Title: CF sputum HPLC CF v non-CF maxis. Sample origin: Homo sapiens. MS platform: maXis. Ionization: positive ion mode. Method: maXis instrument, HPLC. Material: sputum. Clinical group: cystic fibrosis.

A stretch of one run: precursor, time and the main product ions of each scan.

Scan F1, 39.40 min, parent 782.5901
184.073,100;146.980,21;723.493,13;361.273,12;599.501,8;600.500,6;725.491,5;185.076,5;724.497,4;780.550,4;204.185,3;526.335,3

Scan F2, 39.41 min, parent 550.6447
548.615,100;549.043,52;264.279,48;548.406,48;320.333,46;298.344,44;141.100,42;321.205,42;394.172,42;167.987,40;270.279,40;337.159,40;233.181,38

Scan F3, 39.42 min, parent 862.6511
520.508,100;264.268,40;521.512,39;502.499,13;265.273,11;503.503,8;282.278,6;522.514,6;844.612,4;490.495,4

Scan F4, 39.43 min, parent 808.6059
184.072,100;146.983,45;749.502,29;625.524,20;742.543,18;361.273,18;626.516,14;264.266,12;97.067,12;750.513,12;125.000,10;751.497,10;743.548,10;747.489,9

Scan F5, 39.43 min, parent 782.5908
184.073,100;146.982,22;723.493,18;724.506,15;599.500,13;361.274,10;185.078,9;577.527,5;184.121,5;721.474,5;57.940,4;98.982,4;310.244,4;124.999,4

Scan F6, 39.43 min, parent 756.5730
184.074,100;146.983,24;697.474,16;362.275,10;393.300,10;361.274,8;573.496,6;698.472,6;441.238,6;185.080,6;551.504,5;307.216,5;125.001,4;638.440,4

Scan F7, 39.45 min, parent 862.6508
520.508,100;264.270,49;521.512,35;502.500,18;265.273,9;522.514,7;252.268,5;282.279,5;503.503,4;682.567,3;538.516,3;844.621,3

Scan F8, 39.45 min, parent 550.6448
548.382,100;548.624,96;298.341,92;440.383,92;158.959,88;223.133,88;409.274,85;264.276,81;394.401,81;305.288,77;527.088,77;167.987,73;230.107,73;266.241,73

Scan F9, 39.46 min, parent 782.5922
184.074,100;146.981,20;723.499,16;599.500,13;361.274,10;724.501,9;600.498,8;780.536,6;185.079,5;420.324,5;362.269,4;577.525,4;366.162,4;203.183,3

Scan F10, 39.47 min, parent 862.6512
520.508,100;264.269,50;521.512,42;502.498,18;265.272,11;522.516,11;282.280,8;503.500,7;844.612,6;845.614,4;490.499,4;283.281,4

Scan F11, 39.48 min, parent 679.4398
184.074,100;185.079,11;677.448,6;186.078,6;677.488,4;676.467,4;158.963,3;404.253,3;404.913,3;537.500,3

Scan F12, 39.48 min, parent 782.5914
184.073,100;146.982,22;723.488,17;185.076,10;361.274,7;599.504,7;600.508,7;125.000,6;578.521,5;724.497,4;601.507,4;420.314,4;362.314,3;577.527,3

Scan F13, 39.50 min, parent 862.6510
520.508,100;264.267,48;521.513,44;502.499,28;265.270,11;503.502,8;252.268,7;282.278,7;844.614,6;522.514,6;490.496,4;283.276,4;256.266,3

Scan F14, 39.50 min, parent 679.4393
184.074,100;185.076,27;677.476,10;183.908,7;301.172,6;135.024,5;278.210,5;394.302,5;125.000,5;77.947,4;186.080,4;270.972,4;571.237,4;205.024,4

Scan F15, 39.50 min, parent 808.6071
184.074,100;146.983,38;749.510,26;625.517,23;264.268,18;750.503,9;742.543,9;446.327,8;262.256,8;164.992,7;623.506,7;627.522,7;603.527,6;226.951,6

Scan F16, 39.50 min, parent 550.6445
548.612,100;269.296,96;548.425,89;259.111,85;376.424,85;311.283,74;345.208,74;495.210,74;248.137,70;321.248,70;337.162,70;383.263,70;548.359,70

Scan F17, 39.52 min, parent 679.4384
184.073,100;185.076,17;677.479,7;125.000,4;117.095,4;131.921,4;324.331,4;184.116,4;186.075,4;374.310,4;652.849,4;226.954,3;311.271,3;158.966,3

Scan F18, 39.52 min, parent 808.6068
184.075,100;749.513,32;146.982,28;750.515,21;625.512,19;743.529,12;361.273,11;264.265,10;626.527,9;362.279,9;393.305,9;806.594,8;185.078,8;148.089,7

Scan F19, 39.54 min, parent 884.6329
556.529,100;701.388,88;882.682,75;476.260,72;248.169,69;295.147,69;437.941,69;742.571,66;817.564,66;132.097,62;148.111,62;430.908,62;680.449,62;756.543,62

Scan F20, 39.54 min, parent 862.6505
520.509,100;264.269,57;521.513,41;502.498,15;265.271,12;522.510,10;844.621,9;282.282,8;503.497,8;538.514,7;252.268,5;504.511,4;845.622,4;490.497,3

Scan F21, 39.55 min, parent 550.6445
298.312,100;538.035,100;299.212,96;548.606,96;223.095,92;264.269,92;282.057,88;481.250,84;505.318,84;155.013,80;251.125,80;320.194,80;341.370,80;463.247,80

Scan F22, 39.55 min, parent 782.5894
184.074,100;146.981,22;599.506,13;361.278,7;723.495,6;577.528,5;124.998,5;362.276,5;203.187,4;389.309,4;724.501,4;697.471,3;578.526,3;148.993,3

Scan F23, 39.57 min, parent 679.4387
184.073,100;185.076,30;125.002,9;677.480,8;677.547,8;196.138,6;186.079,5;126.086,4;197.116,4;370.106,4;664.877,4;675.453,4;135.003,4;200.954,4

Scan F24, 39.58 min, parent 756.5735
184.073,100;146.982,34;697.477,33;361.277,23;573.488,22;362.283,16;364.298,11;120.967,10;392.290,8;308.303,7;164.005,7;363.285,6;698.480,6;185.076,6

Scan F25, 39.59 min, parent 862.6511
520.509,100;264.268,54;521.512,37;502.499,15;844.615,8;265.271,7;522.516,7;282.280,6;503.503,5;490.498,4;256.260,4;504.510,4;538.517,3

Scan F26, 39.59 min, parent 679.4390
184.073,100;185.075,20;677.467,11;104.108,8;379.245,5;307.170,4;307.227,4;394.306,4;677.677,4;270.972,4;311.289,4;393.300,4;542.508,4;675.479,4

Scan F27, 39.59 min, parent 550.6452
226.260,100;119.086,83;137.148,83;265.188,83;282.267,79;427.203,79;154.059,76;285.234,76;465.265,76;270.278,72;547.386,72;183.181,69;187.122,69;298.305,69

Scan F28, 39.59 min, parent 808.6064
184.073,100;146.982,32;625.513,20;361.274,16;749.511,15;750.519,12;362.279,11;626.534,9;264.269,9;387.288,7;203.180,7;226.958,7;447.327,7;526.318,7

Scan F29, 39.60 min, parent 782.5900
184.073,100;146.982,27;599.496,14;723.488,13;361.269,10;577.515,6;724.491,6;185.076,5;600.505,5;124.999,4;362.270,4;390.307,4;387.285,4

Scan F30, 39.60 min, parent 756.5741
184.074,100;146.982,34;697.473,23;573.483,11;393.290,10;185.079,9;362.278,9;361.277,8;147.115,7;337.271,6;226.950,6;551.503,6;363.297,5;614.569,5

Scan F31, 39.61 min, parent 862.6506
520.510,100;264.270,51;521.513,35;502.498,17;265.273,13;503.498,12;522.515,11;844.614,8;682.551,6;490.502,4;282.280,4;845.614,4;283.277,3

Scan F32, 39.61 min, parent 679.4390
184.073,100;185.076,33;677.479,23;186.082,11;270.963,9;677.407,8;125.001,7;311.293,7;105.113,6;339.239,6;229.170,6;295.277,6;499.320,6;54.018,5

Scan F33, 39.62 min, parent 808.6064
184.074,100;146.981,28;749.513,19;750.521,12;361.272,11;625.517,10;742.533,9;362.281,9;626.523,8;806.581,8;628.590,7;264.272,7;265.963,7;392.304,6

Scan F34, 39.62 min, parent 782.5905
184.074,100;146.982,15;599.502,13;723.492,10;361.269,8;600.501,6;185.081,6;724.490,6;724.513,6;362.281,5;387.285,4;639.591,4;721.531,3;389.321,3

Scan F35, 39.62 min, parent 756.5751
184.074,100;146.982,43;697.478,14;573.484,13;361.273,11;226.949,8;698.490,7;551.505,6;362.278,5;393.293,5;289.291,5;307.304,5;311.260,5;614.552,4

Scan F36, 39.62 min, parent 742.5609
184.073,100;146.982,28;683.482,19;601.528,16;559.467,14;164.009,10;685.475,9;537.488,9;361.274,8;185.081,8;684.515,8;120.970,7;374.306,7;684.470,7

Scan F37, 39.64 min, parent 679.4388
184.074,100;185.076,17;677.460,8;311.302,7;186.080,6;374.303,6;410.171,6;311.245,4;207.136,4;378.306,4;379.234,4;268.954,4;269.962,4;124.995,4

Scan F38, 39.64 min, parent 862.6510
520.508,100;264.269,41;521.512,39;502.498,15;265.273,6;503.503,6;522.516,5;282.280,5;844.614,5;845.618,3

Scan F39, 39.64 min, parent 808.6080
184.073,100;749.516,43;625.520,32;146.980,32;361.279,24;203.180,16;626.511,12;742.556,11;625.595,10;750.523,10;226.950,10;362.286,9;603.549,8;604.544,8

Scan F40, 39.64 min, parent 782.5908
184.074,100;146.981,17;723.501,9;599.503,7;185.077,5;361.276,5;724.504,5;226.952,4;125.002,4;721.521,4;200.151,3;388.287,3;577.526,3;600.509,3

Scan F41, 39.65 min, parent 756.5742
184.074,100;146.982,23;361.273,19;698.476,15;573.485,14;697.479,11;695.496,8;185.076,7;164.008,6;362.276,6;226.954,4;362.926,4;365.322,4;394.301,4

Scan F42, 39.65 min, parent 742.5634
184.075,100;146.981,23;605.552,12;683.478,11;185.079,10;559.470,8;361.273,8;374.296,7;560.474,7;164.007,7;308.301,6;602.508,6;97.069,5;684.475,4

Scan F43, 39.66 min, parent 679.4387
184.074,100;185.076,20;677.489,10;186.080,6;242.158,6;677.411,5;576.476,4;221.059,4;274.113,4;297.306,4;449.381,4;186.128,4;332.719,4;401.219,4

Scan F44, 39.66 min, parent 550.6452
159.061,100;207.998,100;299.363,100;547.693,100;517.329,88;119.088,81;165.093,81;224.886,81;325.124,81;327.266,81;512.358,81;251.090,77;335.700,77;547.380,77

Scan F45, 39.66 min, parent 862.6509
520.508,100;264.268,45;521.513,36;502.499,12;265.271,8;844.616,6;282.279,6;522.513,5;503.499,4;490.498,4;845.620,3

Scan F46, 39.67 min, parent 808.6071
184.074,100;146.982,28;750.512,20;626.517,19;749.514,19;625.510,16;361.277,12;362.273,12;133.104,11;264.274,11;751.505,11;265.275,9;627.514,8;446.341,7

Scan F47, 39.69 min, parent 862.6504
520.508,100;264.268,43;521.512,42;502.500,19;265.272,11;503.499,10;282.279,8;844.615,8;522.517,6

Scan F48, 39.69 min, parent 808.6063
184.073,100;146.982,40;749.503,27;361.273,18;625.505,16;750.515,14;467.243,11;226.952,11;626.523,11;185.078,10;747.490,10;264.267,9;610.577,9;724.559,9

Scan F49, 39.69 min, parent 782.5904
184.074,100;146.981,16;361.275,13;599.494,8;723.492,8;185.074,7;226.950,6;374.298,6;577.518,6;373.229,5;724.497,5;780.589,4;389.300,4;639.575,4

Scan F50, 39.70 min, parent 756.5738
184.074,100;146.981,54;697.477,21;573.488,19;361.274,12;337.275,11;363.278,10;362.281,9;698.478,9;551.502,8;203.174,7;204.184,7;147.987,6;392.290,6

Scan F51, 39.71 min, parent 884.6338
441.295,100;679.436,100;226.954,95;680.432,95;393.253,66;155.102,63;248.125,63;355.291,61;117.089,53;158.963,50;184.076,50;702.880,50;430.928,47;437.180,45

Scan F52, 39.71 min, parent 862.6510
520.508,100;264.269,56;521.513,41;502.499,13;265.274,10;522.517,9;503.501,6;282.278,6;844.612,4

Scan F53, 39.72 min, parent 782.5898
184.074,100;146.983,24;723.490,12;724.499,10;185.078,9;361.271,7;362.279,7;599.497,6;600.505,5;780.599,5;526.320,5;269.231,4;388.296,4;597.499,4

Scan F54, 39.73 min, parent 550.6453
419.176,100;298.342,87;410.235,48;535.736,43;158.969,42;420.203,40;377.741,38;403.187,38;296.344,37;490.201,37;548.361,37;91.054,35;119.088,35;285.291,35

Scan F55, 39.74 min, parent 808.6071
184.073,100;146.982,60;264.268,28;625.520,27;749.507,20;750.514,20;742.536,18;362.273,18;446.338,17;185.082,16;361.275,16;806.557,15;203.175,12;269.224,10

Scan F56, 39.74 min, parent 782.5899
184.074,100;146.982,24;599.497,13;723.493,9;361.275,7;420.329,4;724.500,4;185.073,4;362.281,4;365.128,4;779.551,4;396.358,4;285.073,3;203.141,3

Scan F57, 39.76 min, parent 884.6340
226.950,100;300.055,63;557.517,63;627.522,60;828.975,56;109.034,53;436.208,53;558.508,53;722.555,53;557.561,51;750.420,51;758.551,51;425.245,49;430.909,49

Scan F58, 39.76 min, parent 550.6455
419.177,100;423.112,90;321.252,83;210.024,80;221.145,77;299.346,77;548.356,77;355.287,73;406.102,73;490.025,73;534.876,73;106.067,70;119.086,70;139.078,70

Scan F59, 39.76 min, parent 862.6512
520.509,100;264.268,55;521.510,40;502.498,19;522.515,11;844.611,8;503.500,8;265.271,8;282.279,8;845.619,6;504.510,4;252.267,4;490.501,4

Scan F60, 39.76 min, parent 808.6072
184.073,100;146.981,34;625.514,19;750.508,18;626.524,17;361.272,15;226.954,10;264.267,8;362.288,8;623.507,7;164.985,7;265.271,7;743.568,7;749.507,7

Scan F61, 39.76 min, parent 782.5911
184.073,100;146.983,11;185.079,8;723.501,6;599.500,5;362.285,4;724.499,4;363.296,4;361.277,4;600.508,4;269.223,3;725.494,3;577.506,3;639.581,3

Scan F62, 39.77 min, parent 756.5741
184.073,100;146.981,34;361.274,17;697.474,14;362.278,12;573.490,10;185.073,8;574.485,7;697.560,5;698.488,5;120.967,5;307.298,5;97.071,5;294.331,5

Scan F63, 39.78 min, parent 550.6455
119.086,100;298.347,100;548.608,89;419.184,86;299.346,78;133.062,68;363.299,59;239.086,57;332.346,57;539.660,57;376.401,54;547.405,54;234.056,51;264.269,51

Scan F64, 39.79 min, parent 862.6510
520.509,100;264.269,48;521.511,44;502.499,19;265.273,11;522.516,10;844.616,8;504.508,7;503.500,7;282.280,7;682.578,3

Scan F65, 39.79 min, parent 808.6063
184.074,100;146.982,49;749.508,22;361.272,18;625.509,16;626.527,11;750.514,11;603.541,10;747.493,9;362.275,8;601.499,8;264.264,8;742.533,8;751.517,8

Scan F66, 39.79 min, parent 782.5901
184.074,100;146.982,17;361.271,10;599.496,6;723.498,4;185.078,4;420.323,4;389.309,4;724.505,4;578.520,3;721.524,3;780.570,3

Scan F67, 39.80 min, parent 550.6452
419.179,100;227.178,73;420.184,70;120.090,65;547.780,65;226.247,62;249.191,62;299.232,59;133.058,54;167.971,54;275.227,54;299.346,54;547.093,54;547.393,54

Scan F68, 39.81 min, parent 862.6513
520.509,100;264.268,43;521.513,40;502.499,14;265.271,12;522.511,8;503.502,7;282.278,6;844.635,5;845.620,4;504.509,4;490.493,4;252.265,3

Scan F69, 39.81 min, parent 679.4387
184.074,100;185.077,17;186.078,10;297.279,6;104.110,6;117.093,6;157.104,6;256.133,6;311.264,6;609.304,6;98.982,5;210.122,5;324.195,5;135.003,5

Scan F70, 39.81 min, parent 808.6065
184.073,100;146.982,29;749.512,22;750.510,20;361.272,19;625.513,17;264.270,15;265.270,15;742.521,13;626.514,10;446.341,10;742.563,9;603.522,8;806.574,8

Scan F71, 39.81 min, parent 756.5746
184.074,100;146.981,28;573.479,14;362.277,10;697.473,10;698.487,8;185.076,8;361.271,8;335.248,6;311.257,5;754.603,5;574.489,5;363.283,5;155.851,4

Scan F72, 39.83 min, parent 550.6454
119.085,100;419.190,68;298.343,50;296.332,36;133.064,32;226.257,32;314.274,32;244.161,31;406.178,31;548.475,31;548.634,31;299.349,29;129.093,28;199.120,28

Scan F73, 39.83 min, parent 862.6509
520.509,100;264.269,43;521.512,43;502.496,18;522.513,10;265.272,9;503.503,7;845.614,5;538.513,5;282.279,5;844.619,4;504.507,4;283.285,3;553.259,3

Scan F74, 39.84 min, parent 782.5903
184.073,100;146.982,17;723.493,16;599.498,12;600.505,7;361.276,6;185.074,5;780.573,5;721.505,4;723.561,4;362.276,4;420.326,4;725.489,4;269.226,3

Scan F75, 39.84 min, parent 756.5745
184.074,100;146.982,33;361.272,15;697.481,11;574.499,8;573.487,8;362.280,7;226.955,6;392.290,6;698.482,6;185.077,6;754.542,5;549.528,5;699.494,4

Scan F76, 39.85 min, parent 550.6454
133.068,100;298.347,88;419.187,57;547.094,48;184.081,46;120.090,44;463.106,41;119.087,39;157.059,39;299.349,39;120.963,38;387.287,38;425.102,36;511.562,36

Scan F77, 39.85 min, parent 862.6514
520.509,100;264.269,43;521.512,35;502.498,18;522.518,9;503.504,7;282.279,7;844.615,5;504.508,5;265.273,4;538.522,4;845.619,3

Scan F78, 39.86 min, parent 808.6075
184.073,100;146.982,39;361.272,18;749.510,18;625.510,17;626.515,10;750.508,9;752.497,9;447.350,8;627.530,8;203.188,7;627.493,6;748.502,6;751.516,6

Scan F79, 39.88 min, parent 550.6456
419.178,100;119.086,94;548.471,58;95.079,54;298.339,54;243.105,48;493.473,46;528.207,46;483.284,44;211.095,42;261.108,42;105.068,40;110.060,40;183.084,40

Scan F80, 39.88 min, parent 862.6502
520.510,100;264.268,49;521.511,38;502.498,16;265.272,8;522.516,8;503.498,8;282.278,5;844.618,5;682.564,3

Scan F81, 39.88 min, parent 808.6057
184.074,100;749.509,34;750.515,33;146.984,31;625.520,23;361.271,20;626.523,18;603.534,15;747.501,13;362.274,12;665.590,12;742.563,11;313.270,8;265.273,8

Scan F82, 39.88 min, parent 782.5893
184.074,100;723.492,14;599.502,10;146.981,9;600.516,8;362.279,7;387.293,5;185.077,5;335.258,5;724.510,4;361.271,4;124.997,3

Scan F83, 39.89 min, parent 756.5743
184.073,100;146.982,16;361.270,8;393.297,8;697.474,7;362.276,7;698.487,6;363.284,5;185.077,5;573.485,5;613.565,4;335.255,4;307.306,4;145.100,3

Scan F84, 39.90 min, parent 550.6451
119.086,100;298.343,87;405.169,52;419.179,52;548.382,39;263.130,38;296.332,36;371.289,35;547.386,35;325.117,33;419.309,33;546.549,33;270.276,32;548.331,32

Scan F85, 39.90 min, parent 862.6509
520.508,100;264.269,49;521.512,40;502.495,18;265.271,11;503.500,7;553.260,6;282.280,6;522.514,6;504.508,6;844.615,5;490.497,5;682.561,4

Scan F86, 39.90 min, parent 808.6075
184.073,100;749.509,58;146.982,51;625.520,25;750.510,25;264.269,23;751.501,22;361.271,20;362.282,19;226.952,18;603.530,15;185.074,15;465.246,12;446.345,11

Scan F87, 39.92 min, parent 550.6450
419.186,100;119.085,45;120.087,32;147.080,23;547.419,23;124.050,20;309.013,20;469.219,20;263.136,19;304.191,19;159.071,18;409.277,18;185.072,17;269.107,17

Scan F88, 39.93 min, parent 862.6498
520.508,100;264.269,50;521.513,45;502.498,18;265.269,13;503.502,10;553.257,8;282.279,7;522.512,7;844.618,5;538.517,4;504.509,3

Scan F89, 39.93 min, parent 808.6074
184.073,100;749.505,46;146.982,32;361.272,20;625.516,19;750.502,19;742.525,16;446.338,13;623.507,12;185.078,12;747.490,11;362.273,11;264.273,10;553.266,10

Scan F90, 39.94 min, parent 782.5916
184.073,100;146.982,15;599.502,9;335.255,9;362.274,6;723.493,6;361.273,5;600.503,5;336.251,4;469.355,4;577.527,4;185.081,4;197.105,3;424.229,3

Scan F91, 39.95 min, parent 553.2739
550.629,100;551.630,56;419.182,7
